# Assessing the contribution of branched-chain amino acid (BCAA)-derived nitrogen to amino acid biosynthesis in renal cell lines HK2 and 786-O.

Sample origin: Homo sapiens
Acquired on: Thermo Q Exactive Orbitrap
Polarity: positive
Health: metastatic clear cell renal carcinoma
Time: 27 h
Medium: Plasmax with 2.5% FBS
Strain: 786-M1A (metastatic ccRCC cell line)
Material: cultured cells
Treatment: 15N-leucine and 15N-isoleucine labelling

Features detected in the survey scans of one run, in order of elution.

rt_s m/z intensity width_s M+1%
609 344.227 9.0e4 14 -
610 172.115 8.7e5 57 -
610 88.075 7.8e5 47 -
610 130.034 3.9e5 10 -
610 193.143 3.7e5 50 -
610 222.169 2.1e5 28 -
610 198.185 1.9e5 11 -
610 144.984 1.8e5 9 -
610 130.069 1.5e5 14 -
610 117.091 1.4e5 9 -
610 228.268 1.4e5 15 -
610 388.111 1.2e5 10 -
611 130.159 5.8e5 55 -
611 132.101 2.8e5 10 -
611 350.325 2.0e5 35 -
611 163.053 1.8e5 18 -
611 253.014 1.4e5 13 -
611 611.183 1.3e5 9 35
613 241.154 9.6e5 53 13
613 132.072 6.8e5 15 -
613 98.984 6.7e5 8 -
613 253.179 2.6e5 31 -
613 309.202 2.5e5 18 -
613 147.096 1.9e5 15 -
613 112.120 1.7e5 11 -
613 102.074 1.5e5 18 -
613 141.091 1.2e5 20 -
613 156.101 1.2e5 15 -
613 128.143 1.2e5 8 -
613 237.169 1.1e5 27 -
613 150.037 1.0e5 14 -
614 279.158 4.8e5 43 31
614 180.044 4.0e5 23 -
614 251.069 2.6e5 13 -
614 256.165 1.7e5 40 -
614 134.057 1.5e5 11 -
614 245.149 1.5e5 14 -
614 257.148 1.3e5 21 -
614 226.106 1.3e5 9 -
614 220.169 1.2e5 19 -
614 84.063 1.1e5 38 -
614 300.200 1.1e5 16 -
614 254.993 1.1e5 18 -
614 138.066 1.0e5 23 -
615 405.208 1.1e6 20 19
615 416.054 1.9e5 13 -
615 164.136 1.6e5 28 -
616 86.060 1.1e6 13 -
616 132.093 4.1e5 11 -
616 195.122 3.3e5 40 -
616 310.234 2.5e5 15 -
616 610.181 1.9e5 21 -
616 408.367 1.7e5 24 -
616 155.106 1.2e5 18 -
616 156.097 1.2e5 5 -
616 198.112 1.1e5 15 -
616 180.101 1.0e5 20 -
618 128.953 8.4e5 13 -
618 105.953 1.7e5 14 -
618 244.117 1.6e5 13 -
618 418.051 1.6e5 9 -
618 262.143 1.4e5 14 -
618 367.149 1.2e5 14 -
618 125.090 1.2e5 11 -
618 202.921 1.2e5 10 -
618 137.078 1.1e5 16 -
618 221.138 9.0e4 16 -
619 237.910 2.9e5 15 -
619 346.030 2.1e5 25 -
619 263.073 1.9e5 13 -
619 122.081 1.8e5 20 -
619 335.156 1.5e5 11 -
619 132.090 1.5e5 8 -
619 223.096 1.4e5 11 -
619 112.112 1.2e5 11 -
619 452.393 1.2e5 24 -
619 128.106 1.2e5 42 -
619 168.945 1.1e5 14 -
619 247.165 1.1e5 20 -
619 328.185 1.1e5 13 -
619 170.128 8.9e4 15 -
619 182.023 8.8e4 15 -
619 274.909 8.8e4 10 -
620 246.180 2.9e5 10 -
620 139.050 1.7e5 40 -
620 160.180 1.0e5 11 -
620 439.381 9.2e4 8 -
620 304.298 8.8e4 5 -
620 333.187 8.8e4 6 -
620 116.107 8.7e4 11 -
621 87.044 8.8e5 15 -
621 98.984 6.8e5 19 -
621 276.195 5.7e5 53 -
621 240.141 4.6e5 43 -
621 99.055 2.6e5 20 -
621 172.096 2.4e5 19 -
621 127.086 1.8e5 20 -
621 220.181 1.7e5 15 -
621 190.118 1.7e5 11 -
621 251.174 1.6e5 34 -
621 173.091 1.5e5 8 -
621 221.078 1.5e5 11 -
621 275.257 1.3e5 5 -
621 570.456 1.3e5 21 -
621 170.117 1.3e5 23 -
621 157.097 1.3e5 16 -
621 109.101 1.3e5 14 -
621 556.439 1.2e5 19 -
621 188.127 1.1e5 10 -
621 235.153 1.0e5 10 -
621 151.111 1.0e5 8 -
621 141.138 1.0e5 17 -
621 172.132 1.0e5 18 -
621 155.117 1.0e5 14 -
621 190.049 1.0e5 10 -
621 252.003 9.8e4 13 -
623 445.163 1.1e6 5 -
623 136.021 6.0e5 47 -
623 666.129 6.0e5 13 55
623 145.985 5.3e5 43 -
623 491.178 3.7e5 6 -
623 275.102 3.6e5 8 -
623 76.039 3.3e5 5 -
623 374.035 2.8e5 9 -
623 128.070 2.2e5 19 -
623 193.094 1.9e5 9 -
623 236.112 1.7e5 16 -
623 369.004 1.4e5 10 -
623 97.039 1.3e5 21 -
623 260.221 1.3e5 12 -
623 261.144 1.2e5 14 -
623 225.122 1.1e5 18 -
623 187.998 1.1e5 20 -
623 117.065 1.0e5 16 -
623 155.046 9.8e4 21 -
623 137.984 9.8e4 13 -
623 112.050 9.7e4 7 -
623 156.097 9.6e4 8 -
623 115.075 9.6e4 16 -
623 496.419 9.3e4 6 -
623 246.133 8.8e4 10 -
624 315.157 9.7e5 9 14
624 352.054 7.3e5 19 -
624 301.141 4.0e5 11 -
624 367.163 3.5e5 10 -
624 194.048 2.8e5 9 -
624 342.201 2.0e5 10 -
624 193.133 1.8e5 10 -
624 380.335 1.8e5 14 -
624 681.117 1.7e5 12 -
624 298.096 1.7e5 26 -
624 400.243 1.6e5 13 -
624 289.255 1.6e5 14 -
624 322.153 1.6e5 6 -
624 165.113 1.5e5 13 -
624 538.162 1.5e5 4 -
624 430.070 1.4e5 18 -
624 227.102 1.4e5 6 -
624 306.253 1.3e5 11 -
624 364.701 1.2e5 5 -
624 215.163 1.1e5 24 -
625 88.075 7.1e5 20 -
625 100.075 7.0e5 10 -
625 220.081 6.8e5 10 -
625 212.103 4.2e5 15 -
625 212.108 2.7e5 12 -
625 174.991 2.2e5 33 -
625 105.067 2.2e5 15 -
625 248.034 1.9e5 5 -
625 184.072 1.9e5 9 -
625 345.125 1.7e5 5 -
625 277.198 1.7e5 9 -
625 212.011 1.6e5 43 -
625 423.181 1.5e5 10 -
626 348.069 7.5e5 14 -
626 85.041 4.6e5 7 -
626 270.147 3.6e5 10 -
626 329.173 3.5e5 9 -
626 313.174 2.3e5 21 -
626 349.066 2.2e5 9 -
626 306.180 1.9e5 7 -
626 682.116 1.6e5 7 -
626 220.177 9.0e4 13 -
628 212.104 6.5e5 48 -
628 660.134 4.1e5 10 -
628 366.143 3.9e5 9 -
629 101.059 1.1e6 12 -
629 76.039 9.0e5 10 -
629 245.058 5.7e5 16 -
629 347.042 4.6e5 7 -
629 290.079 2.6e5 9 -
629 389.176 2.5e5 5 -
630 637.154 1.2e6 13 -
630 638.153 8.1e5 13 44
630 77.021 6.0e5 14 -
630 291.064 5.2e5 10 -
630 501.166 4.0e5 6 -
630 234.055 3.6e5 6 -
630 191.163 3.1e5 7 -
630 212.060 2.2e5 7 -
630 77.271 1.3e5 7 -
631 616.170 1.1e6 10 35
631 76.020 6.9e5 13 -
631 190.070 6.5e5 13 -
631 162.021 5.4e5 15 -
631 306.074 4.5e5 15 -
631 84.041 3.6e5 7 -
631 76.019 3.6e5 13 -
631 212.179 1.4e5 12 -
633 148.110 1.0e6 19 -
633 148.072 7.5e5 16 -
633 212.084 7.4e5 24 -
633 659.136 4.0e5 14 -
633 149.037 3.8e5 15 -
633 142.032 3.1e5 6 -
633 119.089 2.9e5 7 -
633 354.283 2.7e5 4 -
633 108.080 2.7e5 16 -
633 230.185 1.5e5 18 -
634 130.044 1.0e6 10 -
634 130.056 3.6e5 16 -
634 149.068 1.8e5 13 -
634 177.032 1.4e5 11 -
635 85.028 5.4e5 10 -
635 125.071 3.5e5 6 -
635 80.049 3.3e5 13 -
635 320.242 3.3e5 40 -
635 309.031 1.1e5 13 -
636 189.086 6.9e5 16 -
636 268.059 3.1e5 11 -
636 474.059 1.8e5 11 -
636 439.141 1.5e5 16 -
636 75.030 1.2e5 10 -
638 172.060 6.1e5 18 -
638 226.037 3.2e5 8 -
638 476.057 1.4e5 14 -
639 148.070 9.6e5 14 -
639 148.046 7.5e5 11 -
639 252.107 5.7e5 13 -
639 227.033 5.6e5 16 -
639 151.067 3.4e5 10 -
640 192.024 9.2e5 20 -
640 130.045 6.4e5 10 -
640 130.064 4.6e5 18 -
640 386.191 3.3e5 18 -
640 130.058 2.0e5 15 -
641 686.095 9.4e5 15 40
641 98.984 8.6e5 8 -
641 149.074 4.0e5 15 -
641 193.021 2.9e5 5 -
643 136.061 1.0e6 14 -
643 428.035 6.3e5 15 -
643 148.090 3.1e5 16 -
644 214.098 9.4e5 22 -
644 170.042 7.3e5 18 -
644 524.056 2.9e5 10 -
644 526.429 2.1e5 8 -
644 300.200 1.3e5 8 -
645 254.018 3.8e5 9 -
645 360.144 3.6e5 21 -
645 260.026 3.3e5 13 -
645 162.112 2.5e5 9 -
645 384.547 2.4e5 9 -
645 173.020 2.0e5 6 -
645 104.059 9.8e4 14 -
646 213.093 6.4e5 42 -
646 320.035 4.5e5 11 -
646 280.091 3.8e5 9 -
646 344.064 3.8e5 10 -
646 195.002 3.1e5 8 -
646 171.039 2.3e5 19 -
646 537.164 1.8e5 11 -
646 512.413 1.8e5 5 -
646 424.362 1.8e5 16 -
646 335.062 1.5e5 9 -
646 195.083 1.1e5 19 -
648 449.131 9.3e5 10 20
648 98.984 8.5e5 11 -
648 272.171 8.0e5 16 -
648 244.165 6.6e5 14 -
648 212.126 4.2e5 19 -
648 112.050 3.1e5 10 -
648 242.059 2.3e5 8 -
648 523.145 1.8e5 11 -
648 538.161 1.5e5 37 -
648 189.123 1.5e5 18 -
648 429.060 1.4e5 6 -
649 212.105 7.5e5 28 -
649 137.058 1.7e5 13 -
649 157.073 1.6e5 8 -
649 453.099 1.6e5 6 -
649 228.268 1.5e5 14 -
649 84.063 1.4e5 19 -
649 173.080 1.3e5 11 -
649 246.132 1.2e5 10 -
650 148.055 5.9e5 9 -
650 169.058 2.0e5 8 -
650 251.053 1.8e5 6 -
650 495.099 1.5e5 9 -
650 168.068 1.4e5 13 -
650 273.167 1.3e5 14 -
650 382.199 1.3e5 6 -
650 237.195 1.2e5 10 -
650 126.136 1.1e5 20 -
652 315.157 9.9e5 18 14
652 270.147 4.3e5 20 -
652 423.181 2.3e5 18 -
652 306.180 1.6e5 19 -
652 132.101 1.6e5 13 -
652 212.072 1.2e5 20 -
653 212.122 2.1e5 6 -
653 242.157 1.5e5 28 -
653 401.194 1.3e5 7 -
654 333.175 4.2e5 11 -
654 313.174 2.1e5 58 -
654 176.077 2.0e5 11 -
654 289.255 1.9e5 29 -
654 342.201 1.7e5 15 -
654 145.097 1.5e5 9 -
654 559.156 1.2e5 10 -
655 219.097 5.9e5 11 -
655 89.036 4.3e5 10 -
655 90.091 2.9e5 60 -
655 333.027 2.7e5 14 -
655 175.071 1.9e5 13 -
655 254.044 1.8e5 13 -
655 220.094 1.8e5 10 -
655 111.055 1.3e5 16 -
655 95.060 1.2e5 29 -
656 116.070 1.2e6 16 -
656 200.102 1.1e6 11 -
656 88.075 8.5e5 38 -
656 116.034 7.2e5 11 -
656 235.912 6.3e5 64 -
656 133.097 4.2e5 11 -
656 158.092 3.0e5 10 -
656 130.097 2.7e5 11 -
656 157.060 2.6e5 14 -
656 242.076 1.9e5 10 -
656 156.026 1.8e5 6 -
656 347.042 1.8e5 20 -
656 237.910 1.7e5 13 -
656 109.101 1.6e5 11 -
656 164.091 1.6e5 14 -
656 374.035 1.6e5 19 -
656 354.284 1.5e5 57 -
656 369.179 1.3e5 8 -
656 452.393 1.3e5 24 -
656 82.052 1.2e5 43 -
656 333.187 1.2e5 20 -
656 179.127 1.1e5 6 -
656 213.017 9.6e4 6 -
658 162.075 1.1e6 13 -
658 387.189 1.0e6 11 15
658 177.100 8.9e5 11 -
658 178.008 7.9e5 15 -
658 115.086 6.0e5 11 -
658 114.055 4.5e5 13 -
658 144.065 3.5e5 13 -
658 179.005 2.5e5 15 -
658 351.197 2.3e5 9 -
658 141.065 2.2e5 13 -
658 117.031 2.0e5 10 -
658 167.106 1.4e5 8 -
658 157.097 1.2e5 24 -
658 131.081 9.9e4 11 -
658 385.316 9.4e4 8 -
658 236.163 9.4e4 6 -
658 274.068 8.9e4 10 -
659 98.984 6.9e5 10 -
659 160.073 3.3e5 9 -
659 391.192 2.7e5 13 -
659 355.008 1.9e5 14 -
659 360.149 1.8e5 16 -
659 220.066 1.4e5 14 -
659 199.081 1.4e5 10 -
659 468.388 1.3e5 20 -
659 143.106 9.5e4 23 -
660 246.109 4.4e5 15 -
660 176.079 2.8e5 6 -
660 162.112 2.5e5 10 -
660 176.092 2.4e5 13 -
660 176.127 2.2e5 11 -
660 334.024 2.0e5 9 -
660 159.056 1.7e5 9 -
660 275.257 1.4e5 13 -
660 430.070 1.3e5 21 -
660 470.142 1.2e5 14 -
660 456.199 1.0e5 9 -
660 388.252 1.0e5 15 -
662 192.032 3.9e5 15 -
662 246.155 3.9e5 16 -
662 212.065 2.8e5 23 -
662 373.179 2.6e5 11 -
662 129.065 1.5e5 19 -
662 369.024 1.4e5 8 -
662 329.192 1.0e5 8 -
662 247.226 9.0e4 16 -
662 277.094 8.6e4 24 -
663 285.118 3.8e5 11 -
